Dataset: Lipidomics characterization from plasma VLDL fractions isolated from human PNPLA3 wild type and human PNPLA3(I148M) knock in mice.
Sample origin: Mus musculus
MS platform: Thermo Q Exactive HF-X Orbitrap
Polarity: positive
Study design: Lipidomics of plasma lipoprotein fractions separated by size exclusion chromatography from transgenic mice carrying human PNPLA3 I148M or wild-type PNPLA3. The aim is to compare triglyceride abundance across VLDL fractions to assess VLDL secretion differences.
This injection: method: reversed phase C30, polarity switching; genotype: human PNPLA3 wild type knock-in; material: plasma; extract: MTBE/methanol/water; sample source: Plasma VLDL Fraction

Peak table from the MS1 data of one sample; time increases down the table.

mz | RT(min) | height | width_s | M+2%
776.6167 | 16.48 | 2.3e5 | 10 | -
505.5098 | 16.49 | 5.0e5 | 168 | -
338.2177 | 16.49 | 1.7e5 | 22 | -
648.5723 | 16.54 | 3.6e5 | 9 | -
840.6485 | 16.55 | 5.3e5 | 11 | -
866.6638 | 16.55 | 2.0e5 | 11 | -
226.0122 | 16.57 | 2.2e5 | 10 | -
503.4940 | 16.57 | 1.7e5 | 64 | -
243.0195 | 16.57 | 1.7e5 | 18 | -
610.5199 | 16.58 | 1.8e5 | 12 | -
775.6605 | 16.60 | 2.5e5 | 10 | -
832.6227 | 16.62 | 2.5e5 | 7 | -
277.0695 | 16.62 | 1.7e5 | 56 | -
782.6068 | 16.63 | 8.0e5 | 7 | -
227.1004 | 16.65 | 1.8e5 | 65 | -
638.5730 | 16.68 | 2.6e5 | 5 | -
822.6378 | 16.69 | 3.3e5 | 13 | -
369.2980 | 16.71 | 2.0e5 | 57 | -
748.6225 | 16.74 | 4.4e5 | 14 | -
730.5753 | 16.74 | 2.2e5 | 6 | -
288.9220 | 16.74 | 2.0e5 | 128 | -
850.6675 | 16.77 | 5.3e5 | 15 | -
774.6367 | 16.78 | 7.1e5 | 15 | -
828.5894 | 16.78 | 2.4e5 | 5 | -
257.1608 | 16.78 | 1.7e5 | 124 | -
688.6405 | 16.81 | 5.0e5 | 340 | -
851.6729 | 16.81 | 2.5e5 | 19 | -
775.6406 | 16.83 | 3.9e5 | 12 | -
295.1879 | 16.87 | 2.4e5 | 254 | -
679.6353 | 16.87 | 1.7e5 | 41 | -
876.6860 | 16.89 | 2.3e5 | 9 | -
760.6678 | 16.92 | 5.1e5 | 35 | -
785.6891 | 16.92 | 3.8e5 | 10 | -
1071.9402 | 16.92 | 3.8e5 | 8 | -
725.6877 | 16.92 | 3.6e5 | 12 | -
353.1547 | 16.92 | 3.5e5 | 34 | -
730.6634 | 16.92 | 3.2e5 | 8 | -
223.0700 | 16.92 | 3.0e5 | 15 | -
1043.9387 | 16.92 | 1.7e5 | 5 | -
203.4228 | 16.93 | 5.6e5 | 9 | -
1027.9131 | 16.93 | 4.2e5 | 8 | -
203.6674 | 16.93 | 3.9e5 | 9 | -
765.7199 | 16.93 | 2.6e5 | 10 | -
384.3474 | 16.93 | 2.0e5 | 282 | -
265.2388 | 16.93 | 1.9e5 | 136 | -
769.6915 | 16.93 | 1.8e5 | 7 | -
668.6182 | 16.93 | 1.8e5 | 8 | -
578.5709 | 16.93 | 1.8e5 | 136 | -
903.6550 | 16.93 | 1.7e5 | 7 | -
773.6888 | 16.95 | 1.0e6 | 20 | -
732.5909 | 16.95 | 9.7e5 | 6 | -
203.4167 | 16.95 | 7.4e5 | 9 | -
679.5759 | 16.95 | 7.1e5 | 110 | -
977.2975 | 16.95 | 3.9e5 | 5 | 62
426.3195 | 16.95 | 3.1e5 | 8 | -
203.6736 | 16.95 | 3.1e5 | 9 | -
283.0804 | 16.95 | 2.8e5 | 349 | -
705.5917 | 16.95 | 2.5e5 | 161 | -
745.6928 | 16.95 | 2.2e5 | 5 | -
791.6887 | 16.95 | 2.2e5 | 26 | -
748.5234 | 16.95 | 2.1e5 | 45 | -
255.2180 | 16.95 | 2.1e5 | 347 | -
323.1456 | 16.95 | 1.7e5 | 57 | -
729.6620 | 16.96 | 7.2e5 | 9 | -
786.6858 | 16.96 | 6.0e5 | 23 | -
759.6730 | 16.96 | 5.4e5 | 11 | -
934.2708 | 16.96 | 5.0e5 | 5 | -
959.2879 | 16.96 | 4.8e5 | 5 | 87
933.2712 | 16.96 | 4.7e5 | 6 | -
743.6790 | 16.96 | 3.0e5 | 22 | -
770.6898 | 16.96 | 2.8e5 | 26 | -
751.6326 | 16.96 | 2.6e5 | 14 | -
875.7573 | 16.96 | 2.4e5 | 12 | -
975.3031 | 16.96 | 1.9e5 | 4 | -
224.9413 | 16.96 | 1.9e5 | 17 | -
420.3321 | 16.96 | 1.8e5 | 237 | -
409.2550 | 16.96 | 1.8e5 | 40 | -
740.5781 | 16.98 | 2.8e5 | 35 | -
782.5699 | 16.98 | 2.2e5 | 40 | -
214.0500 | 16.98 | 2.1e5 | 290 | -
1008.8677 | 16.98 | 1.9e5 | 32 | -
309.1306 | 16.98 | 1.7e5 | 46 | -
201.1599 | 16.98 | 1.7e5 | 143 | -
221.1760 | 16.99 | 2.2e5 | 356 | -
313.9963 | 17.01 | 1.8e5 | 92 | -
542.4271 | 17.01 | 1.7e5 | 7 | -
842.6646 | 17.02 | 1.9e5 | 16 | -
370.3550 | 17.04 | 2.7e5 | 10 | -
671.6423 | 17.05 | 8.8e5 | 7 | -
729.6923 | 17.05 | 3.4e5 | 8 | -
754.6961 | 17.05 | 3.2e5 | 8 | -
782.7254 | 17.05 | 2.3e5 | 5 | -
843.7676 | 17.05 | 2.2e5 | 6 | -
753.6974 | 17.05 | 2.0e5 | 6 | -
649.6611 | 17.07 | 1.1e6 | 8 | 13
713.6657 | 17.07 | 4.6e5 | 10 | -
563.4441 | 17.07 | 4.4e5 | 12 | -
756.5912 | 17.07 | 3.5e5 | 7 | -
646.6140 | 17.07 | 2.7e5 | 5 | -
812.6154 | 17.07 | 2.0e5 | 15 | -
798.7207 | 17.07 | 1.8e5 | 25 | -
759.5736 | 17.07 | 1.7e5 | 23 | -
369.3517 | 17.08 | 8.8e5 | 12 | -
961.8321 | 17.08 | 5.9e5 | 8 | -
939.8501 | 17.08 | 4.5e5 | 7 | -
558.4887 | 17.08 | 4.5e5 | 12 | -
577.5684 | 17.08 | 3.7e5 | 116 | -
727.6833 | 17.08 | 3.2e5 | 7 | -
941.8608 | 17.08 | 3.0e5 | 6 | -
552.4783 | 17.11 | 4.4e5 | 13 | -
686.4400 | 17.11 | 2.3e5 | 340 | -
804.5900 | 17.11 | 2.0e5 | 4 | -
252.1448 | 17.11 | 2.0e5 | 311 | -
301.1622 | 17.11 | 1.9e5 | 35 | -
717.6146 | 17.11 | 1.9e5 | 84 | -
832.6618 | 17.13 | 3.8e5 | 4 | -
549.4845 | 17.13 | 2.5e5 | 8 | -
341.1934 | 17.13 | 2.4e5 | 232 | -
761.6748 | 17.13 | 1.9e5 | 11 | -
730.6630 | 17.13 | 1.9e5 | 5 | -
1028.9183 | 17.13 | 1.9e5 | 5 | -
792.6741 | 17.13 | 1.8e5 | 4 | -
808.6220 | 17.14 | 2.7e5 | 7 | -
469.3934 | 17.14 | 2.6e5 | 232 | -
766.7183 | 17.14 | 2.0e5 | 32 | -
723.5213 | 17.14 | 1.9e5 | 33 | -
381.1496 | 17.14 | 1.9e5 | 91 | -
665.5997 | 17.14 | 1.9e5 | 82 | -
1042.9302 | 17.14 | 1.8e5 | 28 | -
672.5266 | 17.16 | 1.9e5 | 86 | -
293.2699 | 17.16 | 1.7e5 | 57 | -
744.6745 | 17.19 | 2.1e5 | 114 | -
309.2035 | 17.19 | 1.9e5 | 200 | -
679.6356 | 17.19 | 1.7e5 | 38 | -
265.0036 | 17.19 | 1.7e5 | 134 | -
810.6537 | 17.20 | 3.9e5 | 7 | -
262.1132 | 17.20 | 2.0e5 | 48 | -
246.1014 | 17.22 | 6.4e5 | 353 | -
620.5989 | 17.26 | 1.7e5 | 5 | -
868.6790 | 17.30 | 1.8e5 | 12 | -
806.6477 | 17.32 | 3.1e5 | 6 | -
766.6569 | 17.32 | 2.3e5 | 5 | -
297.1672 | 17.33 | 1.8e5 | 98 | -
456.4203 | 17.35 | 2.1e5 | 12 | -
866.6646 | 17.36 | 2.3e5 | 12 | -
393.3333 | 17.39 | 2.0e5 | 50 | -
835.6679 | 17.42 | 2.1e5 | 14 | -
593.5984 | 17.44 | 2.8e5 | 7 | -
615.5811 | 17.45 | 2.6e5 | 6 | -
826.6692 | 17.45 | 1.9e5 | 15 | -
827.7036 | 17.54 | 3.5e5 | 11 | -
842.6639 | 17.56 | 2.9e5 | 13 | -
1008.2906 | 17.59 | 4.0e5 | 6 | 50
1033.3060 | 17.59 | 3.4e5 | 5 | 72
1007.2905 | 17.59 | 3.3e5 | 5 | -
1051.3170 | 17.59 | 3.0e5 | 6 | 78
961.8320 | 17.63 | 9.0e5 | 8 | 31
939.8499 | 17.63 | 8.0e5 | 6 | -
563.5338 | 17.63 | 4.6e5 | 163 | -
333.2398 | 17.65 | 1.7e5 | 42 | -
919.8804 | 17.65 | 1.7e5 | 5 | -
343.1540 | 17.69 | 1.7e5 | 14 | -
564.5361 | 17.71 | 2.2e5 | 135 | -
299.1098 | 17.72 | 5.0e5 | 199 | -
965.8652 | 17.72 | 1.8e5 | 3 | -
987.8466 | 17.74 | 1.9e5 | 5 | -
676.6038 | 17.75 | 3.6e5 | 6 | -
414.2699 | 17.75 | 1.7e5 | 123 | -
810.6385 | 17.78 | 3.7e5 | 6 | -
823.6673 | 17.80 | 3.3e5 | 11 | -
313.1620 | 17.80 | 1.7e5 | 102 | -
828.6844 | 17.81 | 1.8e5 | 12 | -
257.1724 | 17.83 | 1.7e5 | 64 | -
798.6828 | 17.84 | 4.2e5 | 6 | -
372.2803 | 17.89 | 1.9e5 | 88 | -
878.7005 | 17.89 | 1.8e5 | 13 | -
947.9124 | 17.90 | 1.1e6 | 7 | 24
533.5412 | 17.90 | 4.8e5 | 151 | -
1055.9450 | 17.90 | 4.6e5 | 6 | -
1026.9330 | 17.92 | 1.9e5 | 4 | -
1011.9175 | 17.92 | 1.8e5 | 5 | -
744.5935 | 17.93 | 2.8e5 | 5 | -
670.6108 | 17.96 | 7.8e5 | 6 | -
630.6191 | 17.96 | 6.5e5 | 6 | -
235.1302 | 17.98 | 2.5e5 | 367 | -
503.4939 | 17.98 | 1.7e5 | 103 | -
760.6226 | 18.02 | 6.0e5 | 7 | -
776.6541 | 18.04 | 1.8e5 | 11 | -
294.9390 | 18.04 | 1.7e5 | 50 | -
803.6721 | 18.06 | 1.8e5 | 8 | -
325.1617 | 18.08 | 2.4e5 | 365 | -
719.6462 | 18.09 | 4.5e5 | 9 | -
654.6402 | 18.09 | 2.5e5 | 5 | -
714.6890 | 18.11 | 3.1e5 | 6 | -
1083.3082 | 18.11 | 3.1e5 | 5 | -
1107.3249 | 18.11 | 3.0e5 | 5 | 81
1125.3364 | 18.11 | 3.0e5 | 5 | -
1081.3104 | 18.11 | 2.6e5 | 5 | -
1123.3384 | 18.11 | 1.8e5 | 4 | -
644.5958 | 18.13 | 7.2e5 | 5 | -
604.6035 | 18.13 | 4.6e5 | 6 | -
1126.3366 | 18.13 | 3.4e5 | 5 | -
605.6004 | 18.14 | 3.6e5 | 112 | -
255.0854 | 18.14 | 3.2e5 | 389 | -
852.6856 | 18.15 | 2.8e5 | 14 | -
343.2244 | 18.15 | 1.7e5 | 77 | -
810.6385 | 18.17 | 2.8e5 | 6 | -
534.5445 | 18.18 | 2.0e5 | 124 | -
227.2118 | 18.20 | 1.7e5 | 74 | -
425.2874 | 18.23 | 2.1e5 | 187 | -
356.2854 | 18.24 | 2.1e5 | 187 | -
744.6741 | 18.24 | 1.9e5 | 47 | -
785.6883 | 18.26 | 1.8e5 | 47 | -
213.1711 | 18.26 | 1.8e5 | 169 | -
203.9207 | 18.27 | 1.9e5 | 6 | -
761.6729 | 18.27 | 1.8e5 | 67 | -
748.5229 | 18.27 | 1.7e5 | 98 | -
223.0700 | 18.27 | 1.7e5 | 81 | -
837.6828 | 18.29 | 6.5e5 | 11 | -
740.5789 | 18.29 | 2.0e5 | 44 | -
659.5144 | 18.29 | 1.9e5 | 131 | -
295.2493 | 18.29 | 1.7e5 | 77 | -
828.6854 | 18.30 | 2.4e5 | 15 | -
786.6382 | 18.30 | 1.9e5 | 6 | -
408.3325 | 18.30 | 1.7e5 | 24 | -
725.6885 | 18.30 | 1.7e5 | 8 | -
812.6986 | 18.32 | 1.0e6 | 6 | 26
215.1255 | 18.32 | 8.1e5 | 387 | -
549.5366 | 18.32 | 1.7e5 | 70 | -
766.7170 | 18.32 | 1.7e5 | 13 | -
834.6801 | 18.33 | 2.0e5 | 5 | -
648.6296 | 18.33 | 2.0e5 | 8 | -
1026.9309 | 18.43 | 4.5e5 | 5 | -
1011.9179 | 18.43 | 3.4e5 | 7 | -
894.6963 | 18.43 | 2.0e5 | 9 | -
1025.9338 | 18.43 | 1.7e5 | 4 | -
984.9069 | 18.45 | 1.1e6 | 5 | -
1055.9452 | 18.45 | 6.6e5 | 7 | 29
1052.9478 | 18.45 | 2.4e5 | 8 | -
257.1361 | 18.46 | 2.0e5 | 163 | -
536.5232 | 18.52 | 1.9e5 | 24 | -
248.1242 | 18.53 | 1.7e5 | 27 | -
1156.3286 | 18.55 | 2.5e5 | 3 | -
385.2927 | 18.55 | 2.2e5 | 193 | -
1182.3439 | 18.55 | 2.0e5 | 3 | -
315.1776 | 18.56 | 3.2e5 | 438 | -
870.6957 | 18.56 | 2.3e5 | 13 | -
1155.3280 | 18.56 | 1.9e5 | 4 | -
668.6561 | 18.58 | 2.6e5 | 4 | -
415.3033 | 18.59 | 2.7e5 | 250 | -
355.2817 | 18.61 | 8.0e5 | 249 | -
636.6298 | 18.61 | 6.6e5 | 6 | -
618.6172 | 18.61 | 2.3e5 | 4 | -
457.2775 | 18.62 | 2.1e5 | 196 | -
995.9119 | 18.64 | 1.8e5 | 5 | -
659.6049 | 18.65 | 2.5e5 | 298 | -
758.5703 | 18.68 | 4.3e5 | 4 | -
277.0694 | 18.68 | 1.8e5 | 90 | -
262.1133 | 18.70 | 1.7e5 | 14 | -
288.9220 | 18.71 | 1.7e5 | 121 | -
257.1724 | 18.74 | 1.7e5 | 79 | -
830.7164 | 18.75 | 2.2e5 | 28 | -
328.2541 | 18.80 | 4.6e5 | 224 | -
829.7177 | 18.80 | 3.5e5 | 12 | -
573.9007 | 18.83 | 2.7e5 | 7 | -
888.7085 | 18.86 | 2.1e5 | 5 | -
760.5839 | 18.87 | 5.3e5 | 4 | -
679.6358 | 18.87 | 2.1e5 | 37 | -
744.6740 | 18.87 | 2.0e5 | 73 | -
327.1778 | 18.87 | 1.9e5 | 319 | -
542.4270 | 18.89 | 1.7e5 | 119 | -
592.5671 | 18.92 | 2.0e5 | 54 | -
1014.7553 | 18.93 | 2.2e5 | 4 | -
760.8644 | 18.93 | 1.8e5 | 4 | -
746.6088 | 18.99 | 1.8e5 | 4 | -
672.5265 | 18.99 | 1.8e5 | 43 | -
209.1649 | 18.99 | 1.8e5 | 39 | -
219.1451 | 19.00 | 2.4e5 | 366 | -
672.6270 | 19.05 | 7.7e5 | 6 | -
632.6348 | 19.05 | 5.0e5 | 6 | -
633.6327 | 19.06 | 3.8e5 | 24 | -
212.1759 | 19.08 | 1.7e5 | 15 | -
432.2807 | 19.11 | 1.7e5 | 71 | -
945.6958 | 19.12 | 4.6e5 | 5 | -
591.5652 | 19.12 | 4.4e5 | 112 | -
864.7094 | 19.12 | 3.3e5 | 8 | -
351.3299 | 19.12 | 2.0e5 | 316 | -
1011.7773 | 19.12 | 1.9e5 | 4 | -
240.1706 | 19.12 | 1.9e5 | 115 | -
531.5256 | 19.12 | 1.8e5 | 71 | -
990.7553 | 19.15 | 6.4e5 | 6 | 35
283.2244 | 19.15 | 2.6e5 | 219 | -
369.3517 | 19.16 | 8.9e5 | 10 | -
722.6116 | 19.16 | 4.8e5 | 5 | -
1017.8942 | 19.16 | 3.8e5 | 6 | -
727.5644 | 19.16 | 2.7e5 | 8 | -
995.9119 | 19.16 | 2.5e5 | 7 | -
770.6901 | 19.16 | 2.2e5 | 83 | -
995.7099 | 19.16 | 1.9e5 | 4 | -
408.3325 | 19.16 | 1.7e5 | 102 | -
1040.7719 | 19.18 | 2.2e5 | 4 | -
728.5683 | 19.18 | 2.1e5 | 4 | -
685.4364 | 19.19 | 4.6e5 | 318 | -
202.1439 | 19.21 | 4.1e5 | 367 | -
231.1351 | 19.25 | 1.8e5 | 156 | -
817.6116 | 19.27 | 1.1e6 | 6 | 18
795.6293 | 19.27 | 4.1e5 | 5 | -
883.6933 | 19.27 | 2.4e5 | 6 | -
535.5025 | 19.27 | 1.8e5 | 13 | -
240.1453 | 19.30 | 1.9e5 | 186 | -
679.6354 | 19.31 | 1.7e5 | 22 | -
1037.7927 | 19.35 | 3.9e5 | 6 | -
890.7247 | 19.35 | 3.4e5 | 11 | -
921.6957 | 19.35 | 3.1e5 | 11 | -
275.1238 | 19.37 | 3.8e5 | 118 | -
226.9515 | 19.37 | 3.4e5 | 237 | -
1016.7710 | 19.38 | 1.1e6 | 6 | 27
1021.7265 | 19.38 | 2.3e5 | 4 | -
671.5772 | 19.38 | 2.2e5 | 4 | -
249.1555 | 19.38 | 1.9e5 | 118 | -
340.3323 | 19.38 | 1.7e5 | 100 | -
758.5698 | 19.38 | 1.7e5 | 10 | -
711.5692 | 19.40 | 3.6e5 | 7 | -
437.1936 | 19.40 | 2.1e5 | 146 | -
370.3550 | 19.41 | 2.1e5 | 9 | -
562.5759 | 19.46 | 1.8e5 | 122 | -
840.7089 | 19.47 | 1.9e5 | 11 | -
341.2662 | 19.49 | 4.0e5 | 221 | -
689.6929 | 19.49 | 1.9e5 | 44 | -
228.1457 | 19.49 | 1.7e5 | 11 | -
252.1812 | 19.49 | 1.7e5 | 70 | -
335.2192 | 19.52 | 1.7e5 | 22 | -
282.1176 | 19.53 | 1.8e5 | 47 | -
277.0694 | 19.54 | 2.0e5 | 59 | -
569.9062 | 19.56 | 5.3e5 | 5 | -
573.9008 | 19.56 | 4.5e5 | 6 | -
1013.7927 | 19.57 | 9.6e5 | 6 | 31
963.6850 | 19.57 | 3.0e5 | 6 | -
224.1501 | 19.57 | 1.8e5 | 167 | -
1063.8102 | 19.59 | 6.3e5 | 5 | -
1013.7008 | 19.59 | 2.2e5 | 4 | -
246.1204 | 19.59 | 1.7e5 | 77 | -
866.7245 | 19.60 | 7.5e5 | 11 | -
205.1449 | 19.60 | 4.2e5 | 327 | -
871.6801 | 19.60 | 2.2e5 | 10 | -
248.1869 | 19.62 | 1.8e5 | 55 | -
413.2663 | 19.63 | 5.3e5 | 212 | -
1018.7858 | 19.63 | 2.3e5 | 4 | -
816.7094 | 19.63 | 2.3e5 | 29 | -
453.3984 | 19.65 | 1.7e5 | 60 | -
726.6115 | 19.66 | 2.1e5 | 99 | -
691.6122 | 19.66 | 1.8e5 | 9 | -
561.5724 | 19.69 | 4.6e5 | 119 | -
897.6952 | 19.69 | 3.6e5 | 10 | -
917.7433 | 19.69 | 2.6e5 | 5 | -
319.2844 | 19.71 | 1.9e5 | 342 | -
542.4269 | 19.75 | 2.0e5 | 61 | -
637.6248 | 19.75 | 1.9e5 | 28 | -
620.5985 | 19.75 | 1.9e5 | 10 | -
409.3122 | 19.76 | 3.3e5 | 157 | -
791.6916 | 19.76 | 1.9e5 | 30 | -
381.1496 | 19.76 | 1.8e5 | 49 | -
989.7946 | 19.78 | 5.6e5 | 12 | -
939.6844 | 19.78 | 1.9e5 | 11 | -
725.6882 | 19.78 | 1.9e5 | 42 | -
282.1176 | 19.78 | 1.7e5 | 46 | -
989.7014 | 19.79 | 4.5e5 | 6 | 34
242.1869 | 19.79 | 2.7e5 | 5 | -
343.2243 | 19.79 | 2.2e5 | 139 | -
231.1201 | 19.81 | 2.6e5 | 61 | -
337.2345 | 19.82 | 2.0e5 | 117 | -
510.4046 | 19.82 | 1.7e5 | 9 | -
994.7867 | 19.84 | 8.1e5 | 7 | -
369.2978 | 19.84 | 2.2e5 | 222 | -
219.0860 | 19.84 | 1.8e5 | 104 | -
743.6782 | 19.84 | 1.7e5 | 32 | -
371.2770 | 19.85 | 7.9e5 | 361 | -
443.1832 | 19.85 | 3.4e5 | 143 | -
313.1984 | 19.85 | 1.9e5 | 60 | -
873.6954 | 19.87 | 3.4e5 | 10 | -
268.1022 | 19.87 | 1.7e5 | 105 | -
893.7436 | 19.88 | 7.5e5 | 8 | -
634.6337 | 19.88 | 2.2e5 | 77 | -
921.7648 | 19.90 | 3.8e5 | 13 | -
414.2700 | 19.90 | 2.1e5 | 8 | -
751.6332 | 19.90 | 1.8e5 | 82 | -
924.7142 | 19.91 | 8.7e5 | 13 | -
432.2806 | 19.91 | 2.1e5 | 61 | -
221.1013 | 19.91 | 1.8e5 | 52 | -
689.6431 | 19.91 | 1.8e5 | 111 | -
278.1601 | 19.91 | 1.7e5 | 14 | -
942.7557 | 19.92 | 8.4e5 | 6 | -
244.1406 | 19.92 | 1.8e5 | 339 | -
452.3584 | 19.92 | 1.7e5 | 25 | -
344.1762 | 19.94 | 3.3e5 | 250 | -
615.4880 | 19.94 | 1.9e5 | 34 | -
283.1874 | 19.95 | 1.8e5 | 22 | -
272.9698 | 19.97 | 2.3e5 | 117 | -
409.1984 | 19.97 | 2.1e5 | 110 | -
224.9370 | 19.97 | 1.9e5 | 37 | -
